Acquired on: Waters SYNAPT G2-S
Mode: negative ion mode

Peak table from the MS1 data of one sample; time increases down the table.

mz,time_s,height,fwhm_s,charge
544.293,382,5.2e2,4,-
277.156,382,4.7e2,6,-
243.124,382,4.0e2,5,-
154.062,382,3.9e2,29,-
441.129,383,4.6e2,4,-
393.191,383,4.0e2,7,-
201.114,383,3.9e2,8,-
324.119,384,5.6e2,11,-
357.214,385,1.6e3,5,-
721.246,385,5.7e2,7,-
870.188,385,4.9e2,8,-
835.467,385,3.7e2,4,-
353.033,385,3.4e2,6,-
381.227,386,3.6e3,5,-
186.113,386,1.0e3,4,-
734.211,386,9.4e2,8,-
666.224,386,9.1e2,8,1
173.118,386,4.7e2,5,-
740.223,386,4.1e2,8,-
536.264,387,2.3e3,8,1
371.229,387,1.9e3,5,-
484.273,387,1.6e3,5,-
515.089,387,5.0e2,8,-
515.466,387,4.7e2,7,-
515.191,387,4.4e2,11,-
568.202,387,4.3e2,7,-
1029.570,388,2.5e3,3,1
226.108,388,1.9e3,5,-
780.214,388,1.7e3,9,1
599.259,388,1.5e3,9,1
848.200,388,1.4e3,9,1
640.228,388,1.2e3,9,1
708.215,388,9.6e2,8,-
570.322,388,8.5e2,6,-
497.276,388,7.9e2,5,-
515.479,388,7.3e2,4,1
324.144,388,6.1e2,9,-
916.190,388,5.9e2,7,-
515.075,388,5.8e2,7,-
803.198,388,5.1e2,8,-
542.276,388,4.9e2,4,-
1068.530,388,4.5e2,4,-
844.193,388,4.4e2,8,-
514.976,388,4.3e2,7,-
681.188,388,3.9e2,6,-
596.234,388,3.8e2,8,-
514.951,388,3.7e2,8,2
578.237,388,3.5e2,13,-
515.030,388,3.4e2,7,-
171.103,389,3.4e3,4,-
712.227,389,3.4e3,9,1
515.321,389,3.1e3,4,1
854.218,389,2.9e3,9,1
626.295,389,2.4e3,8,1
515.254,389,1.7e3,7,-
614.206,389,1.3e3,8,1
515.351,389,1.3e3,7,1
515.209,389,1.2e3,8,1
515.441,389,1.2e3,4,-
515.411,389,1.1e3,8,-
499.287,389,9.7e2,4,-
709.378,389,9.6e2,3,-
682.196,389,8.8e2,7,1
514.988,389,7.7e2,6,-
654.198,389,7.6e2,8,-
776.198,389,7.2e2,10,-
636.189,389,6.9e2,8,-
923.211,389,5.4e2,8,1
516.236,389,4.9e2,4,-
514.715,389,4.0e2,7,-
750.177,389,3.6e2,6,-
239.090,390,2.4e3,5,-
802.199,390,6.7e2,10,1
826.553,390,4.4e2,20,-
165.979,391,6.7e2,11,-
273.170,391,5.5e2,6,-
265.111,391,3.9e2,4,-
600.333,392,9.5e2,4,-
236.097,392,8.2e2,5,-
783.434,392,7.4e2,4,-
332.136,392,4.1e2,7,-
526.249,392,3.4e2,9,-
209.039,394,1.7e3,4,-
433.220,394,1.2e3,3,-
732.190,394,5.6e2,10,-
274.884,394,3.4e2,11,-
852.202,395,1.9e3,9,1
1049.526,395,1.5e3,9,-
596.220,395,1.5e3,5,1
785.219,395,1.5e3,9,-
179.030,395,1.1e3,4,-
1115.509,395,1.1e3,7,1
534.249,395,1.0e3,5,-
664.208,395,1.0e3,8,-
778.198,395,9.8e2,8,-
638.211,395,7.2e2,8,-
550.212,395,5.8e2,6,-
597.243,395,5.8e2,5,-
583.251,395,5.4e2,7,-
988.175,395,5.2e2,8,1
706.200,395,5.1e2,7,-
853.200,395,5.1e2,8,-
692.264,395,3.9e2,10,-
625.281,395,3.9e2,7,-
640.211,395,3.5e2,6,-
274.068,396,1.2e3,5,-
475.159,396,3.7e2,7,-
921.191,396,3.7e2,7,-
134.061,397,2.4e3,7,-
464.181,397,2.1e3,5,1
486.164,397,1.7e3,5,-
265.105,397,9.6e2,5,-
178.051,397,8.2e2,7,-
255.114,397,7.5e2,19,-
221.081,397,3.6e2,8,-
186.114,398,1.5e3,5,-
380.169,398,6.3e2,7,-
193.089,398,5.7e2,5,-
680.178,398,4.4e2,9,-
570.225,399,2.8e3,4,1
717.232,399,2.2e3,9,-
710.210,399,1.7e3,4,1
642.224,399,1.3e3,10,1
624.281,399,9.6e2,4,-
920.191,399,7.8e2,9,-
612.191,399,7.7e2,7,-
277.907,399,7.2e2,5,-
269.139,399,7.0e2,4,-
800.186,399,6.8e2,4,-
513.187,399,5.3e2,6,-
914.170,399,4.4e2,7,-
518.871,399,4.3e2,8,-
1184.501,399,3.6e2,6,-
510.252,400,2.1e3,5,-
315.098,400,1.3e3,6,-
379.212,400,9.0e2,4,-
764.510,400,7.2e2,5,-
197.951,400,5.7e2,6,-
279.124,400,5.1e2,7,-
456.898,400,4.3e2,11,-
834.519,400,4.0e2,11,-
295.117,400,3.5e2,14,-
260.093,401,2.1e3,4,-
309.101,401,1.2e3,4,-
517.280,401,7.4e2,12,-
175.960,401,3.4e2,22,-
301.119,402,1.5e3,5,-
427.069,402,8.7e2,7,-
501.280,402,4.0e2,11,-
151.026,402,3.8e2,8,-
224.093,403,2.2e3,4,-
579.241,403,2.0e3,5,-
350.161,403,1.6e3,5,-
537.307,403,1.1e3,6,-
830.492,403,1.0e3,14,-
256.119,403,9.2e2,4,-
333.170,403,8.4e2,13,-
239.090,403,7.1e2,10,-
361.201,403,6.9e2,6,-
489.322,403,6.9e2,4,-
542.276,403,5.3e2,11,1
193.085,403,4.8e2,9,-
322.047,403,3.9e2,13,-
238.109,404,2.8e3,4,-
139.113,404,2.4e3,4,-
417.074,404,1.9e3,4,-
485.061,404,1.7e3,4,-
178.051,404,1.6e3,4,-
169.124,404,1.4e3,4,-
171.103,404,1.3e3,10,-
271.072,404,1.2e3,4,-
371.069,404,1.2e3,4,-
349.088,404,1.2e3,6,-
365.052,404,1.2e3,4,-
151.113,404,9.7e2,4,-
553.049,404,9.3e2,4,-
164.109,404,8.3e2,4,-
297.065,404,8.2e2,4,-
325.125,404,6.5e2,7,-
621.036,404,6.4e2,4,-
501.027,404,6.4e2,6,-
134.062,406,3.3e3,5,-
764.516,406,1.6e3,23,1
273.063,406,1.1e3,8,-
154.948,406,7.7e2,11,-
211.134,406,4.3e2,7,-
413.038,406,3.9e2,6,-
829.575,406,3.6e2,25,-
492.241,407,3.0e3,7,1
257.082,407,2.2e3,5,1
564.261,407,2.1e3,5,-
494.257,407,1.8e3,6,1
876.571,407,4.2e2,36,-
663.336,408,1.9e3,6,-
826.557,408,1.2e3,31,1
316.123,408,9.3e2,4,-
731.322,408,8.4e2,6,-
831.494,408,5.9e2,13,1
562.312,408,4.0e2,10,-
835.524,408,3.5e2,14,-
361.140,409,1.5e3,7,-
876.410,409,1.3e3,6,-
851.557,409,1.1e3,14,1
285.125,409,6.1e2,8,-
561.306,409,5.3e2,7,-
854.594,409,5.2e2,14,-
570.308,409,4.9e2,9,-
743.542,409,4.5e2,35,-
330.879,409,3.4e2,10,-
303.100,410,4.4e2,4,-
792.550,410,3.5e2,8,-
291.083,411,1.8e3,3,-
139.113,411,8.0e2,4,-
738.506,411,8.0e2,22,1
285.065,411,7.0e2,7,-
828.569,411,6.2e2,22,-
770.236,412,3.0e3,3,1
359.185,412,2.8e3,3,-
628.244,412,1.8e3,6,-
556.249,412,1.8e3,4,-
569.314,412,1.2e3,5,-
363.216,412,5.2e2,4,-
281.248,412,4.5e2,27,-
301.128,412,3.5e2,18,-
677.353,413,1.8e3,4,1
922.203,413,1.3e3,7,-
559.293,413,9.3e2,7,-
273.134,413,6.8e2,7,-
501.320,413,5.9e2,4,-
536.264,414,2.1e3,5,1
599.261,414,7.6e2,5,-
598.237,415,3.4e3,5,-
644.240,415,2.9e3,5,1
626.297,415,1.9e3,4,-
666.223,415,1.8e3,5,1
712.227,415,1.7e3,8,1
568.201,415,1.3e3,5,-
640.228,415,1.3e3,5,-
553.335,415,1.2e3,5,-
614.207,415,1.1e3,5,-
487.236,415,1.1e3,4,-
518.251,415,9.2e2,4,-
708.215,415,8.3e2,7,-
1068.526,415,7.9e2,4,-
642.228,415,7.7e2,4,-
552.228,415,6.2e2,5,-
654.200,415,6.1e2,5,-
600.241,415,5.6e2,5,-
682.193,415,5.5e2,6,-
570.202,415,4.7e2,4,-
279.127,415,4.3e2,4,-
854.218,416,2.3e3,8,1
780.212,416,1.2e3,7,-
475.157,416,5.3e2,5,-
776.199,416,3.7e2,5,-
656.210,416,3.6e2,4,-
663.336,419,2.9e3,5,1
544.257,419,2.4e3,6,1
271.625,419,1.8e3,5,-
566.240,419,1.2e3,7,-
731.322,419,9.1e2,4,-
791.539,419,6.7e2,34,-
162.056,419,6.5e2,4,-
537.341,419,5.0e2,10,-
175.959,419,3.8e2,11,-
316.947,420,2.5e3,55,-
130.966,420,1.9e3,55,-
767.539,420,1.2e3,26,-
310.930,420,1.1e3,37,-
600.221,420,8.0e2,4,-
834.523,420,7.2e2,13,1
446.905,420,6.1e2,41,-
300.963,420,5.4e2,4,-
251.094,420,5.0e2,5,-
856.507,420,4.5e2,34,-
898.477,420,4.3e2,29,-
360.147,420,4.1e2,6,-
584.279,420,3.9e2,7,-
292.926,420,3.8e2,31,-
525.270,420,3.5e2,10,-
365.232,421,2.3e3,4,-
549.306,421,1.6e3,4,-
369.228,421,1.3e3,4,-
532.233,421,8.8e2,5,-
437.215,421,6.9e2,5,-
194.905,421,6.7e2,31,-
535.327,421,5.6e2,3,-
828.574,421,5.0e2,6,1
283.107,421,4.1e2,6,-
302.961,421,4.0e2,4,-
329.114,422,2.6e3,8,1
257.176,422,1.9e3,4,-
632.246,422,1.6e3,4,-
677.352,422,1.2e3,5,1
500.281,422,1.1e3,11,-
301.118,422,1.0e3,4,-
700.234,422,9.1e2,4,-
480.176,422,6.9e2,3,-
635.341,422,5.5e2,6,-
554.234,422,4.6e2,4,-
485.220,422,4.2e2,8,-
585.302,422,3.6e2,6,-
267.113,423,2.0e3,4,-
253.098,423,1.9e3,3,1
271.109,423,1.4e3,3,-
423.274,423,1.3e3,5,-
547.291,423,9.5e2,6,-
171.103,423,9.4e2,5,-
359.187,423,8.3e2,3,-
351.054,423,6.0e2,4,-
239.090,423,5.9e2,6,-
491.262,423,5.6e2,7,-
770.235,423,4.7e2,6,-
347.184,423,4.7e2,8,-
621.331,423,3.8e2,30,-
306.917,423,3.7e2,9,-
279.122,424,1.3e3,4,-
525.305,424,3.9e2,4,-
271.061,425,1.4e3,3,-
378.917,425,1.2e3,25,-
146.961,425,9.7e2,36,-
238.931,425,4.8e2,59,-
323.220,425,3.6e2,31,-
792.551,425,3.5e2,22,-
554.314,426,1.7e3,4,1
588.896,426,6.9e2,26,-
403.087,426,6.6e2,5,-
332.135,426,4.9e2,16,-
207.103,426,4.4e2,19,-
356.942,427,2.3e3,4,-
233.966,427,3.9e2,5,-
582.877,427,3.8e2,36,-
164.928,427,3.5e2,24,-
715.327,428,3.0e3,5,-
471.310,428,1.5e3,4,-
154.947,428,7.5e2,47,-
150.002,428,6.3e2,11,-
398.880,428,4.8e2,11,-
415.199,428,3.9e2,7,-
630.297,428,3.5e2,9,-
561.308,430,3.4e3,10,1
335.059,430,2.7e3,5,-
677.350,430,2.6e3,5,1
555.292,430,2.4e3,4,1
528.299,430,2.1e3,5,-
509.217,430,2.1e3,5,1
361.138,430,1.1e3,7,-
569.306,430,1.0e3,5,1
345.170,430,6.7e2,4,-
181.974,430,6.4e2,10,-
475.160,430,5.3e2,9,-
379.122,430,5.1e2,13,-
413.216,430,5.1e2,7,-
519.330,430,4.1e2,14,-
299.139,430,3.6e2,10,-
834.511,430,3.5e2,8,-
745.335,431,7.6e2,7,-
513.267,431,3.4e2,10,-
478.263,432,3.1e3,5,1
180.973,432,1.7e3,44,-
464.301,432,1.5e3,4,1
501.320,432,1.5e3,8,1
359.187,432,9.0e2,8,-
520.908,432,9.0e2,21,-
629.294,432,5.7e2,10,-
469.225,432,5.0e2,9,-
309.099,432,4.7e2,9,-
337.038,432,3.4e2,4,-
452.182,433,1.9e3,7,1
565.162,433,1.1e3,3,-
546.249,433,5.3e2,4,-
369.227,433,5.2e2,7,-
89.024,433,4.5e2,41,-
563.311,434,4.4e2,11,-
102.957,434,3.9e2,18,-
474.163,434,3.8e2,4,-
267.113,435,1.9e3,4,-
227.129,435,1.4e3,5,-
300.127,435,7.1e2,5,-
225.113,435,4.9e2,19,-
209.079,435,3.9e2,11,-
330.880,435,3.9e2,35,-
586.854,435,3.7e2,26,-
274.881,435,3.5e2,10,-
521.310,436,1.9e3,3,1
242.943,436,1.9e3,54,-
295.115,436,6.5e2,7,-
329.114,436,5.8e2,5,-
450.881,436,5.4e2,26,-
527.269,436,5.0e2,20,1
538.317,436,3.7e2,23,-
433.220,437,2.8e3,3,-
529.281,437,1.4e3,8,1
527.264,437,5.3e2,8,1
308.098,437,4.0e2,35,-
398.867,437,3.7e2,46,-
569.332,438,2.9e3,3,-
270.134,438,2.6e3,4,-
459.165,438,1.5e3,5,-
338.121,438,1.3e3,5,-
